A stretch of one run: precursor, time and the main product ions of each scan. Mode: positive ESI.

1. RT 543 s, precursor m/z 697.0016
tall [>50%] | 384.3283
medium [10-50%] | 401.3544 665.5964
short [<10%] | 175.1331 337.1050 355.3022 447.2918 505.3497 693.4596 695.4665

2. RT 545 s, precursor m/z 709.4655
tall [>50%] | 365.1379 709.4667
medium [10-50%] | 366.1397 401.2878 707.3361 707.4838 707.8362
short [<10%] | 137.1062 175.1331 323.0888

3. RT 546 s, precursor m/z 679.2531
tall [>50%] | 337.1062 365.1373
medium [10-50%] | 338.1104 366.1406 381.3851 645.6336
short [<10%] | 117.0906 382.3886 646.6353 677.4497

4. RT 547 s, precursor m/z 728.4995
tall [>50%] | 728.4987
medium [10-50%] | 725.4964 725.8335 726.1670 726.4981
short [<10%] | 117.0922 505.3349 724.9691 725.6044 726.8433

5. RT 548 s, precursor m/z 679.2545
tall [>50%] | 365.1372
medium [10-50%] | 337.1056 366.1394 381.3853 645.6306
short [<10%] | 115.0765 338.1081 364.3589 646.6323 677.4492

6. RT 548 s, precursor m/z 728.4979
tall [>50%] | 728.4994
medium [10-50%] | 725.4965 725.8334 726.1726
short [<10%] | 117.0920 175.1351 505.3364 724.9706 726.5015 726.8337

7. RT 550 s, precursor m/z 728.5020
tall [>50%] | 728.5003
medium [10-50%] | 725.8314
short [<10%] | 117.0912 447.2941 505.3382 563.3801 679.4606 725.4976 726.1655 726.4997

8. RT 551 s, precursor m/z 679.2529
tall [>50%] | 365.1373
medium [10-50%] | 337.1055 366.1396 381.3863
short [<10%] | 338.1073 367.1418 382.3917 645.6347 646.6368 677.4437

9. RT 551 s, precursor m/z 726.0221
tall [>50%] | 117.0908 505.3368 723.4815 724.4748
medium [10-50%] | 175.1351 186.1239 389.2493 447.2933 679.4675 723.4201

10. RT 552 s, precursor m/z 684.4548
tall [>50%] | 684.4541
medium [10-50%] | 381.3857 645.6280
short [<10%] | 338.1071 364.3613 365.1392 367.1405 646.6360 680.9515 681.4583

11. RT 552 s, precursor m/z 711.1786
tall [>50%] | 709.4678
medium [10-50%] | 108.0869 115.0755 117.0913 175.1339 233.1763 337.1044 365.1366 366.1398 447.2928

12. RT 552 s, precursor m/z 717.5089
tall [>50%] | 117.0921 175.1321 389.2505 447.2942 505.3379 563.3781 621.4214
medium [10-50%] | 115.0759 157.1035 679.4614

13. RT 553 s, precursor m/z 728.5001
tall [>50%] | 728.4991
short [<10%] | 337.1053 389.2531 447.2937 505.3325 725.4990 725.8324 726.1688 726.5038 726.8395

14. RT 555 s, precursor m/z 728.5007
tall [>50%] | 728.4996
medium [10-50%] | 725.4955 725.8328
short [<10%] | 337.1043 389.2528 563.3765 621.4179 726.1626 726.4960 726.8398

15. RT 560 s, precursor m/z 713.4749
tall [>50%] | 713.4759
medium [10-50%] | 115.0757 447.2943 710.4708 711.4341
short [<10%] | 108.0882 117.0913 337.1003 389.2548 505.3339

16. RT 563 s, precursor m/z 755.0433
tall [>50%] | 175.1327 505.3365 753.4917
medium [10-50%] | 117.0909 157.1044 233.1754 389.2569 447.2943 563.3775 621.4243

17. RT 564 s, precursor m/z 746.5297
tall [>50%] | 117.0917 389.2512 447.2941 505.3373 563.3783 621.4191
medium [10-50%] | 175.1323 233.1753 679.4623 737.5082

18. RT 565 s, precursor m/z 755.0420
tall [>50%] | 389.2519 505.3388 753.4905
medium [10-50%] | 117.0909 157.1049 337.1065 447.3006 563.3826 621.4185 679.4656

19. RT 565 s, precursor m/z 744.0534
tall [>50%] | 115.0754 117.0912 389.2523 447.2943 505.3347 563.3788 621.4198
medium [10-50%] | 175.1339 679.4582 737.5065

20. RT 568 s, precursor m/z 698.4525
tall [>50%] | 698.4522
short [<10%] | 117.0880 227.1319 337.1042 384.3286 675.4456

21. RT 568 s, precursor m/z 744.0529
tall [>50%] | 742.4973
medium [10-50%] | 115.0750 117.0920 389.2529 445.2791 447.2932 505.3373 563.3754 679.4583 737.5029

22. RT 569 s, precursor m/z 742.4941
tall [>50%] | 742.4996
medium [10-50%] | 115.0754 389.2500 447.2931 505.3378 563.3740
short [<10%] | 117.0904 445.2789 621.4226 679.4611

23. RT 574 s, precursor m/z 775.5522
tall [>50%] | 117.0919 175.1331 389.2515 447.2957 505.3372 563.3785 621.4191 679.4617
medium [10-50%] | 186.1252 737.5073

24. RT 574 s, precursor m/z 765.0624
tall [>50%] | 108.0870 115.0763 117.0913 175.1327
medium [10-50%] | 87.0452 99.0819 137.1076 157.1238 233.1758 425.3109

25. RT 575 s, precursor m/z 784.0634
tall [>50%] | 117.0923 157.1032 175.1356 389.2510 447.2938 505.3330 563.3787 621.4193 679.4600 725.8303

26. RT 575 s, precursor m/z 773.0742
tall [>50%] | 117.0920 175.1336 389.2526 447.2961 505.3342 563.3794 621.4187 679.4628
medium [10-50%] | 233.1745 737.5055

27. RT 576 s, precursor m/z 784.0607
tall [>50%] | 117.0930 157.1032 175.1299 389.2529 447.2936 505.3366 563.3834 679.4663 737.5107
medium [10-50%] | 331.2095

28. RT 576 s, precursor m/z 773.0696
tall [>50%] | 117.0914 175.1342 389.2532 447.2945 505.3380 563.3778 621.4214 679.4609
medium [10-50%] | 157.1047 737.5034

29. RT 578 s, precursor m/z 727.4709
tall [>50%] | 727.4766
medium [10-50%] | 117.0908 725.4956 725.8348
short [<10%] | 108.0862 175.1317 291.2188 389.2509 679.4644 724.4800

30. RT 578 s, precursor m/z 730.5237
tall [>50%] | 727.4743 727.9733
medium [10-50%] | 108.0879 175.1343 728.4842 728.9766
short [<10%] | 115.0775 117.0902 157.1172 704.4695

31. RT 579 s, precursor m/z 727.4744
tall [>50%] | 727.4705
medium [10-50%] | 117.0925 137.1059 166.1286 175.1345 725.4954 725.8330
short [<10%] | 108.0855 115.0743 291.2169

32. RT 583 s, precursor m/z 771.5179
tall [>50%] | 771.5184
medium [10-50%] | 389.2522 447.2938
short [<10%] | 115.0752 313.1994 505.3365 563.3740 621.4167 679.4670 737.5086

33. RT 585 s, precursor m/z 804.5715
tall [>50%] | 117.0913 175.1332 389.2540 447.2935 505.3352 563.3765 679.4630
medium [10-50%] | 186.1243 621.4196 737.5014

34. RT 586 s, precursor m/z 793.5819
tall [>50%] | 108.0862 115.0755 117.0916 175.1319
medium [10-50%] | 99.0818 137.1076 157.1238 166.1292 233.1744 425.3135

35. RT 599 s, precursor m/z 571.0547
tall [>50%] | 571.0539
short [<10%] | 174.0710 232.1134 233.1200 505.3364

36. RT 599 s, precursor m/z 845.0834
tall [>50%] | 845.0850
medium [10-50%] | 843.5694
short [<10%] | 117.0894 175.1349 389.2510 447.2977 505.3300 563.3876 621.4103 737.5033

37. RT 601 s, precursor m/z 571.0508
tall [>50%] | 571.0529
short [<10%] | 174.0735 175.0693 233.0803 249.0651 337.1077 563.3712 564.3780

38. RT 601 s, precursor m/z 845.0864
tall [>50%] | 845.0845
medium [10-50%] | 843.5731
short [<10%] | 117.0918 175.1343 337.1049 389.2502 447.2978 563.3804 621.4219 679.4625

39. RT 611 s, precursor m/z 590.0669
tall [>50%] | 590.0660
short [<10%] | 117.0909 174.0728 203.0943 232.1135 247.0471 249.0634 290.1547 447.2950

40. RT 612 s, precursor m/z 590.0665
tall [>50%] | 590.0651
short [<10%] | 155.0781 174.0710 175.0707 203.0909 232.1139 233.1089 249.0626 261.1330 563.3706

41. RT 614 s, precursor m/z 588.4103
tall [>50%] | 558.0181
medium [10-50%] | 155.0796 174.0728 175.0677 203.0945 232.1095 307.0988 389.2509 475.9933 563.3807

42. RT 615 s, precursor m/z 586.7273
tall [>50%] | 558.0209
medium [10-50%] | 117.0924 155.0777 174.0708 203.0934 232.1152 249.0611 380.2484 389.2509 447.2901

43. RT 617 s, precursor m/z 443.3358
tall [>50%] | 443.3351
short [<10%] | 294.0395 399.2302 441.3195

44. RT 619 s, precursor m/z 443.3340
tall [>50%] | 443.3341
short [<10%] | 441.3157

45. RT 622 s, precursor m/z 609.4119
tall [>50%] | 609.4127
short [<10%] | 99.0807 155.0761 174.0745 175.0693 232.1168 233.1109 261.1267 389.2506 505.3321

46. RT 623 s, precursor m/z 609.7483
tall [>50%] | 609.7476
short [<10%] | 117.0910 157.1253 174.0713 203.0953 380.2451 409.2686 438.2878 447.2925 563.3802

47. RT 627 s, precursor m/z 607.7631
tall [>50%] | 174.0702 232.1156 380.2452 389.2473 447.2921 467.3050
medium [10-50%] | 117.0928 261.1343 438.2942 505.3338

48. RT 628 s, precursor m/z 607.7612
tall [>50%] | 155.0785 174.0699 203.0929 232.1104 389.2515 409.7677 447.2940 496.3327 505.3352 563.3774

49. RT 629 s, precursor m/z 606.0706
tall [>50%] | 117.0907 203.0905 204.0920 371.2406 380.7437 389.2491 438.7938 447.2967 505.3327 563.3696

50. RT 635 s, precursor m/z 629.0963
tall [>50%] | 629.0936
short [<10%] | 115.0767 174.0732 286.8873 380.2432 409.2706 447.2962 467.3036 621.4155 622.4283

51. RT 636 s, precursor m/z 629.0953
tall [>50%] | 629.0934
short [<10%] | 117.0907 233.1152 286.8857 389.2496 409.2765 447.2959 496.3328 505.3376 563.3818

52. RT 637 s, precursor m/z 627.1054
tall [>50%] | 624.0346
medium [10-50%] | 625.0415
short [<10%] | 174.0711 389.2516 438.2865 447.2932 467.3127 505.3378 542.0161 623.0323

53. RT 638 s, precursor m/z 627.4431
tall [>50%] | 624.0349
medium [10-50%] | 174.0735 261.1344 389.2548 438.2873 447.2922 563.3810 621.4179 625.0383
short [<10%] | 117.0909

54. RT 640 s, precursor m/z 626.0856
tall [>50%] | 623.0325
medium [10-50%] | 622.0290 624.0358
short [<10%] | 393.9706 447.2896 478.9940 540.0067 541.0084 559.0203

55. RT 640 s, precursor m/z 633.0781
tall [>50%] | 629.4300 629.7635
medium [10-50%] | 286.8810 288.8793 629.0986 630.0997 630.4274
short [<10%] | 203.0939 628.7643 630.7648

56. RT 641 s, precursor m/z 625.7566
tall [>50%] | 622.0303 623.0329
medium [10-50%] | 540.0076 624.0330
short [<10%] | 393.9699 413.9767 475.9933 477.9898 541.0089 558.0176

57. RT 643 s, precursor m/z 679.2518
tall [>50%] | 337.1040 365.1368
medium [10-50%] | 366.1377
short [<10%] | 252.8615 270.8693 288.8756 290.8781 338.1105 365.0578 677.4017

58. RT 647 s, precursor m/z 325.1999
tall [>50%] | 233.8992 238.8787 251.9091 261.8951
medium [10-50%] | 116.9730 210.8838 215.8890 220.8680 228.8956 256.8896

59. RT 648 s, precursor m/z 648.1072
tall [>50%] | 648.1079
medium [10-50%] | 337.1046
short [<10%] | 338.1071 389.2501 409.2617 438.2851 447.2942 505.3337 563.3752 621.4263

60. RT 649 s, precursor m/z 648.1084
tall [>50%] | 648.1075
medium [10-50%] | 337.1052
short [<10%] | 117.0910 338.1089 389.2430 409.2674 447.2968 467.2952 505.3401 621.4132

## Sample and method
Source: Homo sapiens
MS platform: maXis
Preparation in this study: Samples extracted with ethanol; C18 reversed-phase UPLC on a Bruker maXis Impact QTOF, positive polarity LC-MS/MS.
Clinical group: healthy late preterm infant
Material: skin swab
Method: C18 RP-UPLC maXis Impact positive mode
Tags: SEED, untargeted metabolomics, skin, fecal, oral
